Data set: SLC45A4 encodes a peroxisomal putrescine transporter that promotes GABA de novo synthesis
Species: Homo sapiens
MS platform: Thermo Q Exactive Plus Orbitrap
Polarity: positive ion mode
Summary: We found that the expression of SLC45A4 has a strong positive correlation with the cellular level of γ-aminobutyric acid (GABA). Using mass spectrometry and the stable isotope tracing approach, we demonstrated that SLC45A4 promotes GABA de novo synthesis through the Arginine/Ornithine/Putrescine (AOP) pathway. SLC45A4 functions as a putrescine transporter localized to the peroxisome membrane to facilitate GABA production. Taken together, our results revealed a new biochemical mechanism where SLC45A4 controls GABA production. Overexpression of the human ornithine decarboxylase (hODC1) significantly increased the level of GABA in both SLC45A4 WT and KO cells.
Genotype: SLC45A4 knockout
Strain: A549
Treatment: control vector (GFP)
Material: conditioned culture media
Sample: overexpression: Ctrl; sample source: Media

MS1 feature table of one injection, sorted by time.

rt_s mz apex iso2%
72 570.421 1.1e5 -
72 614.447 9.3e4 -
72 482.405 8.8e4 -
72 355.246 8.4e4 -
72 526.431 7.9e4 -
72 458.347 7.9e4 -
72 766.525 7.7e4 -
72 502.374 7.7e4 -
72 685.435 7.7e4 -
72 537.340 7.4e4 -
72 487.297 7.3e4 -
72 546.401 7.0e4 -
72 453.168 6.9e4 -
72 466.374 6.9e4 -
72 424.363 6.3e4 -
72 744.510 6.0e4 -
72 227.201 5.7e4 -
72 370.295 5.6e4 -
72 446.255 5.4e4 -
72 510.400 5.0e4 -
72 91.055 4.9e4 -
72 301.056 4.9e4 -
72 496.421 4.4e4 -
72 876.588 4.2e4 -
72 598.453 3.8e4 -
72 493.313 1.2e5 -
72 482.369 1.1e5 -
72 449.349 1.1e5 -
72 526.395 1.0e5 -
72 811.050 6.5e4 -
72 121.065 6.4e4 -
72 570.457 6.2e4 -
72 227.128 6.1e4 -
72 590.426 5.7e4 -
72 854.577 5.2e4 -
72 556.442 5.1e4 -
72 678.478 4.8e4 -
72 414.215 4.6e4 -
72 540.374 4.4e4 -
72 139.087 4.1e4 -
73 786.518 6.9e4 -
73 414.321 5.0e4 -
73 698.469 5.2e4 -
73 625.392 5.1e4 -
73 659.477 4.5e4 -
73 468.390 7.0e4 -
74 495.340 9.5e4 -
74 327.382 7.4e4 -
74 460.270 7.2e4 -
74 742.495 6.1e4 -
74 512.416 5.7e4 -
74 581.366 5.6e4 -
74 634.452 5.1e4 -
74 318.191 5.0e4 -
74 884.594 1.6e5 -
74 429.302 1.0e5 -
74 702.500 1.0e5 -
74 316.321 9.8e4 -
74 658.473 9.4e4 -
74 229.199 9.3e4 -
74 490.330 7.7e4 -
74 790.552 7.4e4 -
74 834.577 5.3e4 -
74 874.573 4.7e4 -
74 534.358 4.6e4 -
74 238.165 4.2e4 -
74 235.154 4.2e4 -
74 305.303 1.9e5 -
74 473.328 1.8e5 -
74 746.526 7.8e4 -
74 512.343 7.5e4 -
74 830.547 6.3e4 -
74 667.472 5.8e4 -
74 123.081 4.5e4 -
74 129.018 4.4e4 -
75 368.425 1.0e5 -
75 517.354 6.5e4 -
75 74.061 4.8e4 -
75 156.088 3.8e4 -
75 312.362 1.4e5 -
75 250.178 9.6e4 -
75 928.620 8.3e4 -
75 468.317 6.3e4 -
75 470.333 4.0e4 -
75 278.131 4.6e4 -
75 100.051 3.7e4 -
76 284.331 1.5e5 -
76 286.249 8.8e4 -
76 214.180 5.9e4 -
76 138.066 4.4e4 -
76 289.293 8.6e4 -
76 86.061 4.0e4 -
76 235.118 3.8e4 -
77 406.280 7.5e4 -
77 565.376 5.1e4 -
77 645.932 4.6e4 -
77 284.185 4.1e4 -
77 202.180 4.0e4 -
77 293.196 3.8e4 -
77 667.443 7.2e4 -
77 243.082 4.4e4 -
77 392.265 4.1e4 -
78 587.387 1.0e5 -
78 711.469 9.0e4 -
78 689.455 8.0e4 -
78 760.584 5.0e4 -
78 200.165 4.8e4 -
78 623.416 4.1e4 -
78 609.401 1.3e5 -
78 645.429 7.1e4 -
78 274.274 1.7e5 -
78 755.495 6.7e4 -
78 224.186 4.9e4 -
79 697.453 2.0e5 -
79 741.479 1.8e5 -
79 631.414 1.5e5 -
79 244.264 8.7e4 -
79 304.286 6.9e4 -
79 777.509 6.3e4 -
79 733.482 8.3e4 -
79 300.290 4.7e4 -
79 324.202 4.0e4 -
79 209.139 3.9e4 -
79 341.316 3.8e4 -
80 763.492 1.7e5 -
80 172.133 6.7e4 -
80 654.429 5.5e4 -
80 141.066 3.9e4 -
80 785.505 1.2e5 -
80 807.518 1.0e5 -
80 230.248 6.9e4 -
80 460.276 6.1e4 -
80 369.223 6.0e4 -
80 415.278 6.0e4 -
80 282.191 5.2e4 -
80 829.532 5.0e4 -
80 413.250 4.4e4 -
80 200.201 4.2e4 -
80 496.339 1.4e5 -
80 273.167 1.2e5 -
80 272.258 1.0e5 -
80 297.217 1.0e5 -
80 524.371 1.0e5 -
80 564.359 1.0e5 -
80 205.147 9.0e4 -
80 328.212 8.7e4 -
80 760.461 6.9e4 -
80 703.575 6.4e4 -
80 720.469 6.3e4 -
80 242.100 6.3e4 -
80 395.239 5.9e4 -
80 416.286 5.7e4 -
80 437.291 5.6e4 -
80 592.390 5.6e4 -
80 443.273 5.6e4 -
80 636.417 5.0e4 -
80 344.207 4.9e4 -
80 717.438 4.7e4 -
80 522.356 4.6e4 -
80 207.144 3.9e4 -
81 716.435 1.5e5 -
81 416.249 8.7e4 -
81 496.806 8.0e4 -
81 351.213 7.8e4 -
81 169.170 5.9e4 -
81 648.380 5.8e4 -
81 548.364 5.8e4 -
81 782.473 5.8e4 -
81 155.118 4.8e4 -
81 542.336 4.6e4 -
81 459.303 4.3e4 -
81 286.126 4.0e4 -
81 167.118 3.9e4 -
81 372.223 1.2e5 -
81 738.448 1.1e5 -
81 460.311 6.7e4 -
81 652.412 6.1e4 -
81 527.661 5.6e4 -
81 223.154 5.1e4 -
81 166.098 4.9e4 -
81 194.147 4.9e4 -
82 539.341 5.4e4 -
82 692.406 5.1e4 -
82 209.138 4.1e4 -
82 474.291 1.6e5 -
82 476.307 1.5e5 -
82 261.131 1.5e5 -
82 608.386 8.8e4 -
82 473.301 7.9e4 -
82 495.314 7.7e4 -
82 451.288 7.2e4 -
82 309.217 6.8e4 -
82 163.100 6.2e4 -
82 177.038 5.3e4 -
82 226.144 5.1e4 -
82 241.116 4.4e4 -
82 432.281 1.9e5 -
82 496.304 1.8e5 -
82 520.333 1.2e5 -
82 452.278 9.7e4 -
82 301.205 7.5e4 -
82 421.260 6.7e4 -
82 322.213 6.2e4 -
82 604.354 6.0e4 -
82 289.126 5.6e4 -
82 305.157 5.5e4 -
82 395.293 4.2e4 -
83 345.231 6.6e4 -
83 185.165 6.2e4 -
84 257.179 5.9e4 -
84 323.197 5.5e4 -
84 94.066 4.4e4 -
84 208.075 4.1e4 -
84 430.265 8.6e4 -
84 297.991 7.6e4 -
84 223.058 7.2e4 -
84 319.136 7.0e4 -
84 525.307 4.9e4 -
84 323.040 4.4e4 -
84 121.040 4.4e4 -
84 205.033 4.1e4 -
84 213.153 3.9e4 -
84 192.123 3.8e4 -
84 504.302 3.8e4 -
84 169.126 5.1e4 -
84 188.176 4.8e4 -
84 253.175 3.9e4 -
85 124.024 1.3e5 -
85 154.005 9.0e4 -
85 127.123 6.6e4 -
85 141.102 4.1e4 -
85 183.062 1.7e5 -
85 242.053 1.2e5 -
85 111.067 6.1e4 -
85 252.171 5.9e4 -
85 186.043 4.6e4 -
85 143.995 3.9e4 -
85 158.013 1.6e5 -
85 231.084 1.5e5 -
85 219.110 1.3e5 -
85 429.275 8.3e4 -
85 280.954 7.9e4 -
85 256.024 7.8e4 -
85 194.041 7.6e4 -
85 229.013 6.7e4 -
85 129.139 6.6e4 -
85 202.056 5.7e4 -
85 407.262 5.1e4 -
85 152.203 4.9e4 -
85 177.143 4.6e4 -
86 185.021 1.6e5 -
86 270.155 1.4e5 -
86 98.976 8.3e4 -
86 186.996 6.4e4 -
86 339.018 6.1e4 -
86 97.992 6.0e4 -
86 160.181 5.3e4 -
86 338.968 4.5e4 -
86 204.016 4.0e4 -
86 76.076 4.0e4 -
86 161.165 3.7e4 -
86 262.982 2.0e5 -
86 128.954 1.3e5 -
86 358.207 1.3e5 -
86 206.028 1.3e5 -
86 166.055 1.2e5 -
86 250.995 1.1e5 -
86 100.087 8.4e4 -
86 253.128 6.1e4 -
86 240.152 5.8e4 -
86 227.991 5.7e4 -
86 195.114 5.6e4 -
86 318.264 4.5e4 -
86 547.320 4.4e4 -
86 282.118 3.9e4 -
86 180.102 1.5e5 -
86 210.019 1.0e5 -
86 224.128 7.3e4 -
86 183.025 5.9e4 -
86 235.018 3.9e4 -
86 183.161 3.9e4 -
87 247.004 9.3e4 -
87 156.088 7.1e4 -
87 104.071 7.0e4 -
87 158.996 5.6e4 -
87 75.100 5.4e4 -
87 153.103 3.9e4 -
87 218.034 1.7e5 -
87 204.226 1.1e5 -
87 239.978 7.3e4 -
87 116.046 4.2e4 -
87 177.135 3.7e4 -
87 291.972 5.2e4 -
87 215.223 5.1e4 -
87 635.372 3.8e4 -
88 209.969 4.5e4 -
88 392.288 4.3e4 -
88 230.140 4.1e4 -
88 142.035 3.9e4 -
88 314.181 1.6e5 -
88 275.110 1.3e5 -
88 160.076 1.2e5 -
88 105.043 1.0e5 -
88 214.997 6.5e4 -
88 270.040 5.0e4 -
88 267.144 4.4e4 -
88 260.044 9.0e4 -
89 333.188 4.6e4 -
90 116.107 6.4e4 -
90 89.116 6.0e4 -
90 289.162 5.9e4 -
90 178.107 4.8e4 -
90 234.170 6.2e4 -
90 591.346 4.5e4 -
90 155.082 4.1e4 -
90 166.098 3.9e4 -
91 245.100 1.1e5 -
91 146.019 6.4e4 -
91 152.071 4.8e4 -
91 117.030 4.7e4 -
91 694.423 4.3e4 -
91 101.108 3.8e4 -
92 218.108 4.6e4 -
92 180.095 3.7e4 -
92 100.051 5.4e4 -
92 119.086 4.2e4 -
92 187.058 4.1e4 -
92 221.078 3.8e4 -
93 613.360 5.6e4 -
93 224.980 4.3e4 -
93 265.177 1.4e5 -
93 157.170 1.1e5 -
93 612.960 7.5e4 -
93 103.132 4.8e4 -
93 115.062 4.6e4 -
93 722.510 1.7e5 -
93 402.234 9.4e4 -
93 560.328 6.3e4 -
93 587.928 5.9e4 -
93 595.915 5.8e4 -
93 216.028 5.7e4 -
93 516.302 5.5e4 -
93 446.260 5.4e4 -
93 134.118 5.1e4 -
93 158.118 4.9e4 -
93 341.252 4.8e4 -
93 197.001 3.7e4 -
94 256.014 1.3e5 -
94 240.028 9.4e4 -
94 159.970 6.9e4 -
94 138.055 5.8e4 -
94 799.766 5.6e4 -
94 490.286 4.6e4 -
94 652.412 4.2e4 -
94 526.911 3.8e4 -
94 569.333 5.1e4 -
95 233.993 4.0e4 -
95 472.276 4.9e4 -
95 354.264 4.4e4 -
95 203.068 4.1e4 -
95 202.144 4.1e4 -
95 392.288 3.9e4 -
95 93.022 3.8e4 -
96 75.045 1.1e5 -
96 682.487 9.1e4 -
96 158.097 4.2e4 -
96 74.061 7.7e4 -
96 525.307 5.4e4 -
96 232.014 3.8e4 -
96 205.143 4.6e4 -
97 335.181 5.5e4 -
97 547.320 3.8e4 -
98 612.940 1.5e5 -
98 567.942 1.5e5 -
98 550.915 1.4e5 -
98 573.911 1.4e5 -
98 668.822 1.0e5 -
98 593.938 9.8e4 -
98 512.895 9.0e4 -
98 591.887 8.6e4 -
98 617.887 8.2e4 -
98 685.849 7.9e4 -
98 583.932 7.6e4 -
98 141.113 6.6e4 -
98 586.932 5.0e4 -
98 647.458 4.7e4 -
98 224.149 4.5e4 -
98 600.922 4.3e4 -
98 166.098 4.0e4 -
98 533.888 4.4e4 -
99 586.963 1.3e5 -
99 536.886 1.1e5 -
99 577.872 6.9e4 -
99 657.944 4.0e4 -
99 96.056 4.0e4 -
100 539.882 1.5e5 -
100 540.890 1.4e5 -
100 577.913 8.9e4 -
100 556.886 7.7e4 -
100 509.884 7.0e4 -
